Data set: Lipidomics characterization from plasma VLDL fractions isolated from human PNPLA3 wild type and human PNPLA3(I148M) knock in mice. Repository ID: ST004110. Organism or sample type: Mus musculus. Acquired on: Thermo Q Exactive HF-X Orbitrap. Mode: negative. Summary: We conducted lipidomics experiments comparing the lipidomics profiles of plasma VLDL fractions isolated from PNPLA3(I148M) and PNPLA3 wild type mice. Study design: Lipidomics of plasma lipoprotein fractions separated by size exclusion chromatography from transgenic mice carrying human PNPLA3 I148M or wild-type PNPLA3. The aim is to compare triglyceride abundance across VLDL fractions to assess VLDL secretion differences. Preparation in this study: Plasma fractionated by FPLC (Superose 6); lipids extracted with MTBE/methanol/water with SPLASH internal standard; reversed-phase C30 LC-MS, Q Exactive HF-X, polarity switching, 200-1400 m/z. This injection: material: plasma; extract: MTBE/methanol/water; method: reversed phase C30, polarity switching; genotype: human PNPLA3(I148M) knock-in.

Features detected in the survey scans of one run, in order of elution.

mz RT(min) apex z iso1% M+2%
506.8721 5.04 5.9e4 - - -
572.8216 5.04 5.2e4 - - -
250.9807 5.06 1.4e5 - - -
209.9266 5.06 1.3e5 - - -
348.8575 5.06 1.0e5 - - -
362.8759 5.06 6.6e4 - - -
201.0989 5.06 5.6e4 - - -
301.5259 5.07 5.9e4 - - -
658.8199 5.10 7.2e4 - - -
576.8828 5.10 6.3e4 - - -
632.8823 5.10 6.2e4 - - -
634.8805 5.12 6.8e4 - - -
249.2143 5.12 5.9e4 - - -
371.1190 5.12 5.6e4 - - -
243.0605 5.12 5.4e4 - - -
224.9615 5.15 1.1e5 - - -
514.8936 5.16 7.0e4 - - -
242.1766 5.21 6.1e4 - - -
224.8034 5.22 9.3e4 - - -
349.8735 5.22 8.2e4 - - -
248.8301 5.22 6.9e4 - - -
225.8970 5.22 6.3e4 - - -
574.8183 5.22 4.9e4 - - -
248.9495 5.24 1.9e5 - - -
380.9312 5.24 9.2e4 - - -
556.8710 5.24 8.5e4 - - -
621.8674 5.24 5.7e4 - - -
248.9374 5.25 1.3e5 - - -
480.9604 5.25 5.9e4 - - -
548.8825 5.25 5.5e4 - - -
204.9565 5.28 6.2e4 - - -
247.7945 5.28 5.6e4 - - -
472.9119 5.30 6.0e4 - - -
481.9241 5.30 5.7e4 - - -
376.0680 5.30 5.5e4 - - -
294.9539 5.31 5.5e4 - - -
262.9896 5.34 6.4e4 - - -
567.8714 5.34 5.1e4 - - -
587.9068 5.36 5.0e4 - - -
325.1844 5.40 7.0e4 - - -
248.8264 5.40 6.9e4 - - -
394.8911 5.40 6.4e4 - - -
356.9140 5.42 6.0e4 - - -
470.9131 5.42 5.5e4 - - -
219.0984 5.43 5.1e4 - - -
243.0604 5.45 6.1e4 - - -
602.8535 5.46 7.7e4 - - -
249.1181 5.46 7.1e4 - - -
229.0080 5.46 5.1e4 - - -
490.8586 5.48 5.6e4 - - -
250.1604 5.49 6.7e4 - - -
514.8941 5.49 5.6e4 - - -
452.9232 5.51 6.0e4 - - -
242.1765 5.51 5.9e4 - - -
248.8306 5.52 9.4e4 - - -
380.9308 5.52 7.1e4 - - -
638.8125 5.52 6.4e4 - - -
534.8669 5.52 5.1e4 - - -
670.8385 5.52 4.9e4 - - -
249.0014 5.54 1.7e5 - - -
356.8881 5.54 6.4e4 - - -
362.8759 5.54 6.1e4 - - -
472.9109 5.54 5.9e4 - - -
235.9192 5.55 6.2e4 - - -
544.8470 5.55 5.1e4 - - -
584.8411 5.57 6.0e4 - - -
504.8762 5.57 5.4e4 - - -
248.7306 5.58 7.7e4 - - -
540.9239 5.58 5.8e4 - - -
357.9046 5.60 8.5e4 - - -
588.8354 5.61 8.1e4 - - -
346.8840 5.61 7.5e4 - - -
227.0281 5.61 5.6e4 - - -
486.9518 5.61 5.5e4 - - -
621.8675 5.61 5.4e4 - - -
371.1188 5.63 7.2e4 - - -
376.0679 5.64 6.7e4 - - -
348.8825 5.64 6.2e4 - - -
494.8528 5.66 6.6e4 - - -
585.9093 5.67 4.9e4 - - -
224.9578 5.70 1.3e5 - - -
204.9565 5.70 6.3e4 - - -
230.0414 5.70 5.0e4 - - -
486.9519 5.72 6.7e4 - - -
668.8421 5.72 5.4e4 - - -
357.0908 5.73 5.6e4 - - -
244.0554 5.75 6.7e4 - - -
229.0081 5.75 5.6e4 - - -
248.8265 5.76 5.9e4 - - -
250.9803 5.76 5.3e4 - - -
294.9539 5.79 6.2e4 - - -
396.8914 5.79 5.8e4 - - -
224.8033 5.79 4.8e4 - - -
316.0963 5.81 7.8e4 - - -
844.9487 5.81 7.0e4 - - -
636.8779 5.81 6.2e4 - - -
304.9144 5.82 6.3e4 - - -
600.9198 5.82 4.9e4 - - -
353.9545 5.83 6.0e4 - - -
239.9028 5.83 5.6e4 - - -
231.0487 5.83 4.9e4 - - -
540.9239 5.87 5.1e4 - - -
544.8467 5.89 4.8e4 - - -
362.9415 5.91 6.3e4 - - -
394.8911 5.91 5.7e4 - - -
573.8913 5.91 5.1e4 - - -
576.8127 5.91 4.8e4 - - -
376.0679 5.92 5.2e4 - - -
208.0725 5.94 7.8e4 - - -
249.2137 5.94 6.2e4 - - -
346.9972 5.98 7.2e4 - - -
346.8846 5.98 6.9e4 - - -
393.9431 5.98 6.1e4 - - -
249.1143 5.98 5.3e4 - - -
249.0100 6.00 1.0e5 - - -
576.8829 6.00 7.1e4 - - -
494.8526 6.00 5.1e4 - - -
242.1765 6.01 6.7e4 - - -
212.9790 6.03 5.8e4 - - -
471.9419 6.03 5.1e4 - - -
486.9521 6.06 6.7e4 - - -
348.8586 6.09 1.7e5 - - -
250.9805 6.09 1.0e5 - - -
362.8758 6.09 8.7e4 - - -
356.9140 6.09 5.2e4 - - -
357.9045 6.10 7.7e4 - - -
204.9564 6.10 6.0e4 - - -
348.8825 6.12 5.9e4 - - -
239.9028 6.13 6.8e4 - - -
224.8032 6.13 5.8e4 - - -
212.9789 6.13 5.0e4 - - -
573.8915 6.16 6.1e4 - - -
262.9895 6.16 5.5e4 - - -
249.0084 6.18 1.4e5 - - -
248.7304 6.18 1.0e5 - - -
522.9100 6.18 7.7e4 - - -
371.1192 6.18 6.0e4 - - -
668.8420 6.18 5.2e4 - - -
632.8822 6.19 5.2e4 - - -
233.9308 6.21 1.9e5 - - -
236.9297 6.21 1.2e5 - - -
285.9091 6.21 8.6e4 - - -
272.0508 6.21 5.1e4 - - -
227.9066 6.21 4.9e4 - - -
235.9192 6.22 6.8e4 - - -
572.8214 6.22 6.3e4 - - -
480.9605 6.24 5.1e4 - - -
357.0906 6.25 6.2e4 - - -
390.8214 6.27 5.4e4 - - -
294.9538 6.28 6.2e4 - - -
540.8338 6.28 5.9e4 - - -
304.9144 6.30 7.2e4 - - -
540.9234 6.30 6.3e4 - - -
393.9434 6.30 5.8e4 - - -
224.9603 6.33 1.1e5 - - -
219.0983 6.34 6.6e4 - - -
201.0989 6.34 4.9e4 - - -
247.7943 6.35 7.7e4 - - -
346.8845 6.37 6.3e4 - - -
574.8187 6.38 5.0e4 - - -
248.8303 6.41 1.0e5 - - -
668.8413 6.41 7.3e4 - - -
235.9192 6.41 5.3e4 - - -
392.8199 6.43 8.4e4 - - -
212.9648 6.43 7.7e4 - - -
349.8735 6.43 6.6e4 - - -
566.8923 6.44 6.8e4 - - -
508.8689 6.44 5.5e4 - - -
245.9890 6.46 6.4e4 - - -
692.7808 6.49 6.3e4 - - -
588.8351 6.50 1.2e5 - - -
248.7300 6.50 1.2e5 - - -
225.9082 6.50 9.8e4 - - -
250.1605 6.50 9.4e4 - - -
249.2138 6.50 8.7e4 - - -
251.0917 6.50 8.0e4 - - -
470.9130 6.50 6.7e4 - - -
585.9094 6.50 6.4e4 - - -
474.9077 6.50 5.7e4 - - -
242.1765 6.52 7.2e4 - - -
396.8918 6.52 6.2e4 - - -
582.8832 6.52 5.7e4 - - -
201.0988 6.52 5.3e4 - - -
494.8528 6.53 8.7e4 - - -
359.1081 6.53 5.8e4 - - -
655.8292 6.53 5.3e4 - - -
540.8574 6.55 1.4e5 - - -
554.9390 6.55 8.9e4 - - -
621.8678 6.55 7.9e4 - - -
224.9555 6.56 1.3e5 - - -
616.8704 6.56 1.3e5 - - -
325.1844 6.56 9.2e4 - - -
248.8267 6.56 8.3e4 - - -
574.8189 6.56 7.0e4 - - -
371.8763 6.56 5.6e4 - - -
346.8597 6.58 7.0e4 - - -
376.0681 6.58 6.2e4 - - -
590.8980 6.61 1.1e5 - - -
548.9480 6.61 7.6e4 - - -
548.8828 6.61 7.2e4 - - -
229.0081 6.61 5.0e4 - - -
582.9093 6.62 1.3e5 - - -
619.8701 6.62 6.8e4 - - -
598.9219 6.62 6.5e4 - - -
536.8643 6.64 1.7e5 - - -
508.8928 6.64 9.3e4 - - -
316.0963 6.64 8.0e4 - - -
294.9538 6.64 5.9e4 - - -
354.3022 6.65 1.0e5 - - -
486.9523 6.65 7.9e4 - - -
230.0415 6.65 5.5e4 - - -
362.9416 6.65 5.1e4 - - -
359.1080 6.67 7.7e4 - - -
544.8477 6.67 6.1e4 - - -
686.7909 6.67 5.8e4 - - -
482.9578 6.68 1.7e5 - - -
586.8381 6.68 1.2e5 - - -
636.8778 6.68 1.1e5 - - -
556.8712 6.68 1.0e5 - - -
572.8220 6.68 7.5e4 - - -
623.8649 6.68 6.5e4 - - -
243.0603 6.68 6.3e4 - - -
244.1138 6.68 6.0e4 - - -
670.8384 6.70 8.6e4 - - -
299.0980 6.70 6.3e4 - - -
589.9031 6.71 6.5e4 - - -
253.1449 6.71 6.2e4 - - -
362.8762 6.71 5.7e4 - - -
490.8588 6.72 8.6e4 - - -
262.9896 6.72 7.7e4 - - -
504.8773 6.72 6.4e4 - - -
209.1549 6.72 5.4e4 - - -
500.9066 6.74 1.3e5 - - -
542.8532 6.74 1.1e5 - - -
590.8317 6.74 5.6e4 - - -
256.9555 6.75 8.7e4 - - -
201.0988 6.75 5.8e4 - - -
212.9877 6.75 4.9e4 - - -
456.8981 6.77 9.9e4 - - -
658.8202 6.78 1.5e5 - - -
688.7871 6.78 9.8e4 - - -
538.9266 6.80 1.6e5 - - -
248.7303 6.80 1.1e5 - - -
466.9448 6.81 1.3e5 1 36 -
249.0233 6.81 1.3e5 - - -
548.8829 6.81 7.3e4 - - -
508.8694 6.81 6.3e4 - - -
650.8310 6.81 6.2e4 - - -
585.9098 6.81 5.7e4 - - -
619.8706 6.81 5.3e4 - - -
636.8150 6.81 4.8e4 - - -
536.9294 6.83 1.9e5 - - -
249.1163 6.83 1.0e5 - - -
548.9484 6.83 7.4e4 - - -
219.0983 6.83 5.4e4 - - -
550.8803 6.84 1.9e5 - - -
844.9479 6.84 1.1e5 - - -
480.9608 6.84 9.6e4 - - -
285.9093 6.84 9.6e4 - - -
540.9237 6.84 8.9e4 - - -
522.9102 6.84 8.3e4 - - -
584.8413 6.84 8.0e4 - - -
239.9027 6.84 7.5e4 - - -
634.8808 6.86 1.2e5 - - -
573.8914 6.86 7.9e4 - - -
519.9193 6.86 6.2e4 - - -
624.8593 6.87 1.6e5 - - -
249.0145 6.87 6.6e4 - - -
666.8463 6.87 6.3e4 - - -
471.9430 6.87 5.6e4 - - -
640.8103 6.89 1.5e5 - - -
248.8308 6.92 8.9e4 - - -
607.8519 6.92 6.2e4 - - -
554.8740 6.93 1.7e5 - - -
239.0670 6.98 5.8e4 - - -
763.6048 6.99 7.1e4 - - -
623.8656 6.99 6.6e4 - - -
212.8817 7.01 1.2e5 - - -
347.8758 7.01 8.5e4 - - -
534.9315 7.02 1.1e5 - - -
532.9318 7.02 6.4e4 - - -
467.9483 7.02 6.3e4 - - -
744.5986 7.02 5.3e4 - - -
376.0679 7.04 7.3e4 - - -
248.8264 7.05 7.9e4 - - -
299.0979 7.05 6.3e4 - - -
369.8787 7.07 1.4e5 - - -
472.9360 7.07 1.3e5 - - -
230.0415 7.07 5.3e4 - - -
294.9540 7.08 6.0e4 - - -
538.8611 7.10 1.9e5 - - -
644.8048 7.10 9.9e4 - - -
727.6496 7.10 8.5e4 - - -
510.8867 7.10 5.0e4 - - -
237.0757 7.10 4.9e4 - - -
372.1140 7.11 7.6e4 - - -
249.2138 7.11 6.5e4 - - -
576.8823 7.14 1.2e5 - - -
248.9305 7.14 9.2e4 - - -
619.8707 7.14 6.8e4 - - -
253.1448 7.14 6.2e4 - - -
623.8645 7.14 5.1e4 - - -
590.8317 7.14 5.1e4 - - -
632.8839 7.16 1.2e5 - - -
249.9635 7.16 9.7e4 - - -
262.9897 7.16 8.0e4 - - -
244.1139 7.16 7.8e4 - - -
522.9104 7.16 7.8e4 - - -
744.5989 7.16 5.2e4 - - -
514.9216 7.17 1.2e5 - - -
248.8306 7.17 1.1e5 - - -
285.9093 7.17 5.7e4 - - -
349.8735 7.17 5.3e4 - - -
815.6060 7.19 6.9e4 - - -
242.1765 7.20 1.0e5 - - -
248.8261 7.20 9.6e4 - - -
690.7838 7.20 9.6e4 - - -
201.0988 7.20 8.7e4 - - -
844.9484 7.22 6.8e4 - - -
650.8318 7.22 6.1e4 - - -
230.9560 7.22 5.4e4 - - -
224.9569 7.23 1.2e5 - - -
532.9311 7.23 6.8e4 - - -
552.9427 7.25 1.4e5 - - -
550.9453 7.26 1.6e5 - - -
458.8949 7.26 1.2e5 - - -
492.8563 7.26 9.6e4 - - -
736.5860 7.26 7.3e4 - - -
267.0679 7.28 6.9e4 - - -
301.5253 7.28 5.5e4 - - -
607.8526 7.28 5.3e4 - - -
353.9548 7.29 8.7e4 - - -
692.7803 7.29 4.9e4 - - -
568.8929 7.31 1.7e5 - - -
249.0093 7.31 1.4e5 - - -
248.7302 7.31 1.2e5 - - -
621.8676 7.31 8.9e4 - - -
534.8672 7.31 7.2e4 - - -
225.9081 7.31 6.8e4 - - -
245.9890 7.31 6.1e4 - - -
814.6022 7.32 1.7e5 - - -
484.9549 7.32 1.5e5 - - -
248.9372 7.32 1.4e5 - - -
642.8074 7.32 1.4e5 - - -
660.8176 7.32 8.6e4 - - -
506.8722 7.32 8.3e4 - - -
472.9118 7.32 8.0e4 - - -
575.8881 7.32 5.8e4 - - -
610.8430 7.33 1.5e5 - - -
737.5822 7.33 5.6e4 - - -
372.1277 7.33 4.9e4 - - -
656.8230 7.35 2.0e5 - - -
735.5828 7.35 1.9e5 - - -
652.8289 7.35 1.8e5 - - -
793.6302 7.35 1.2e5 1 50 -
249.9638 7.35 1.2e5 - - -
470.9132 7.35 8.8e4 - - -
208.0725 7.35 8.2e4 - - -
655.8295 7.35 8.1e4 - - -
227.0279 7.35 6.5e4 - - -
219.0983 7.35 5.5e4 - - -
367.1352 7.35 5.2e4 - - -
668.8423 7.37 1.1e5 - - -
346.9973 7.37 7.9e4 - - -
505.9037 7.37 5.7e4 - - -
762.6024 7.38 1.2e5 - - -
598.9224 7.38 8.6e4 - - -
584.8411 7.38 8.4e4 - - -
514.8940 7.38 8.0e4 - - -
494.8532 7.38 7.6e4 - - -
504.8758 7.38 7.2e4 - - -
396.8917 7.38 6.6e4 - - -
299.0976 7.38 5.0e4 - - -
571.8649 7.38 5.0e4 - - -
434.9806 7.38 4.8e4 - - -
454.9005 7.38 4.8e4 - - -
415.9248 7.38 4.8e4 - - -
251.0917 7.40 1.2e5 - - -
249.0231 7.40 1.1e5 - - -
285.9095 7.40 8.6e4 - - -
256.9554 7.40 7.8e4 - - -
239.9028 7.40 6.6e4 - - -
582.8832 7.40 6.6e4 - - -
600.9195 7.41 9.9e4 - - -
359.1083 7.41 8.5e4 - - -
670.8386 7.43 8.6e4 - - -
343.1242 7.43 8.0e4 - - -
571.8933 7.43 7.2e4 - - -
249.2200 7.43 6.8e4 - - -
201.0987 7.43 6.6e4 - - -
638.8744 7.43 5.0e4 - - -
638.8131 7.45 1.0e5 - - -
253.1450 7.45 6.1e4 - - -
504.8785 7.45 5.7e4 - - -
399.9602 7.47 5.0e4 - - -
587.9067 7.50 8.6e4 - - -
650.8317 7.50 7.9e4 - - -
573.8912 7.50 7.4e4 - - -
566.8925 7.50 6.9e4 - - -
267.0679 7.50 6.8e4 - - -
